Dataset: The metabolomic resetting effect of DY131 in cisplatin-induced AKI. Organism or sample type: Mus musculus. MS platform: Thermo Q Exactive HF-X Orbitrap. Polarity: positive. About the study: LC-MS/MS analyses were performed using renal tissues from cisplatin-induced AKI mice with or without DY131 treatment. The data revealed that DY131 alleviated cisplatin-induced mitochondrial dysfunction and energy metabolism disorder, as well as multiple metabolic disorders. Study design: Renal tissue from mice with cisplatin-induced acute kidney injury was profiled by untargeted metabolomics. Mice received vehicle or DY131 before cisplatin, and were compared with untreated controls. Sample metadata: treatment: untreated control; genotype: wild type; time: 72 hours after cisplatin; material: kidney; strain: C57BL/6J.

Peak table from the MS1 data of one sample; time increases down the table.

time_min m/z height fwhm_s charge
11.25 201.1 8.6e3 8 -
11.25 524.3 8.3e3 11 -
11.25 72.1 8.0e3 18 -
11.25 298.1 5.5e3 6 -
11.27 236.1 2.4e4 4 -
11.27 435.2 1.2e4 40 -
11.27 759.6 1.0e4 38 -
11.27 323.2 7.2e3 22 -
11.27 365.1 6.6e3 11 -
11.29 97.1 1.1e5 24 -
11.29 124.1 6.8e4 31 -
11.29 177.1 1.9e4 7 -
11.29 686.2 6.7e3 12 -
11.30 270.1 2.6e4 57 -
11.30 266.1 2.2e4 20 -
11.30 338.1 1.2e4 31 -
11.30 254.1 8.9e3 28 -
11.30 216.1 5.8e3 6 -
11.32 106.1 4.0e4 22 -
11.33 104.1 3.1e5 16 -
11.33 734.6 1.2e4 23 -
11.33 432.2 8.8e3 29 -
11.33 313.1 7.8e3 6 -
11.33 296.2 7.6e3 4 -
11.33 282.2 6.2e3 13 -
11.33 233.0 5.9e3 6 -
11.35 236.1 3.1e4 10 -
11.35 184.1 1.4e4 16 -
11.35 197.1 1.4e4 26 -
11.35 538.2 9.9e3 19 -
11.35 284.2 6.6e3 9 -
11.36 208.2 2.2e5 10 -
11.36 288.3 2.0e5 6 -
11.36 284.1 7.7e3 7 -
11.36 246.1 6.8e3 9 -
11.38 137.0 2.1e5 17 -
11.38 226.2 1.3e5 9 -
11.38 113.1 9.0e4 7 -
11.38 124.1 7.6e4 10 -
11.38 95.1 5.4e4 11 -
11.38 177.1 1.6e4 10 -
11.38 250.2 7.0e3 9 -
11.40 74.1 1.0e5 21 -
11.40 88.1 9.7e4 9 -
11.40 734.6 1.2e4 7 -
11.40 294.2 1.1e4 57 -
11.41 189.1 6.5e3 10 -
11.43 224.2 2.3e4 18 -
11.43 786.6 8.1e3 6 -
11.44 182.1 3.4e4 42 -
11.44 82.1 1.0e4 15 -
11.44 324.1 7.4e3 9 -
11.46 187.1 6.0e4 28 -
11.46 223.1 8.4e3 15 -
11.46 381.2 7.2e3 8 -
11.46 278.1 6.6e3 14 -
11.48 420.3 7.4e3 8 -
11.48 352.3 6.1e3 11 -
11.48 235.2 6.0e3 17 -
11.49 226.2 1.2e5 6 -
11.49 113.1 8.0e4 7 -
11.49 85.1 3.0e4 13 -
11.49 179.1 2.7e4 23 -
11.51 104.1 2.8e5 11 -
11.51 162.1 6.8e4 118 -
11.51 307.2 9.5e3 35 -
11.51 685.2 7.0e3 6 -
11.52 243.1 4.2e4 36 -
11.52 198.2 1.8e4 43 -
11.52 260.2 9.2e3 33 -
11.54 194.2 1.2e5 12 -
11.54 203.0 6.9e3 35 -
11.55 236.1 3.1e4 8 -
11.55 684.2 1.3e4 44 -
11.55 76.0 7.0e3 10 -
11.55 217.1 6.4e3 8 -
11.55 417.2 5.7e3 5 -
11.57 208.2 1.9e5 10 -
11.57 179.1 2.4e4 6 -
11.57 183.1 1.3e4 62 -
11.57 386.1 7.6e3 19 -
11.57 196.2 7.4e3 5 -
11.57 72.1 5.6e3 6 -
11.57 249.1 5.2e3 8 -
11.59 288.3 1.9e5 8 -
11.59 237.2 4.9e4 22 -
11.59 329.2 5.7e3 10 -
11.60 106.1 3.7e4 17 -
11.60 311.2 1.7e4 15 -
11.60 284.0 8.1e3 7 -
11.60 254.1 7.4e3 29 -
11.62 142.1 8.5e4 17 -
11.62 256.3 7.1e4 24 -
11.62 768.6 7.6e3 8 -
11.63 124.1 7.8e4 12 -
11.63 265.0 8.9e3 10 -
11.65 279.2 8.0e3 16 -
11.66 257.3 1.6e4 49 -
11.66 75.1 1.2e4 36 -
11.68 253.1 2.3e4 58 -
11.70 208.2 1.9e5 9 -
11.70 184.1 1.3e4 15 -
11.70 313.2 6.5e3 11 -
11.70 250.2 6.0e3 4 -
11.71 236.1 3.3e4 11 -
11.71 198.1 1.2e4 11 -
11.71 685.2 8.7e3 19 -
11.73 192.1 6.4e3 9 -
11.74 169.1 1.9e5 6 -
11.76 82.1 1.1e4 6 -
11.76 793.6 6.8e3 10 -
11.76 175.1 6.5e3 10 -
11.78 346.1 2.6e4 8 -
11.78 783.6 7.2e3 9 -
11.81 302.1 6.4e3 9 -
11.82 284.1 8.3e3 13 -
11.82 352.3 7.5e3 10 -
11.82 329.2 5.5e3 7 -
11.82 223.1 5.3e3 11 -
11.87 208.2 2.0e5 9 -
11.87 236.1 2.7e4 6 -
11.89 288.3 1.9e5 18 -
11.89 256.3 7.7e4 16 -
11.89 292.2 9.3e3 6 -
11.90 219.1 5.0e3 5 -
11.92 72.0 6.4e3 4 -
11.92 782.6 6.0e3 5 -
11.93 236.1 2.4e4 5 -
11.97 169.1 2.0e5 5 -
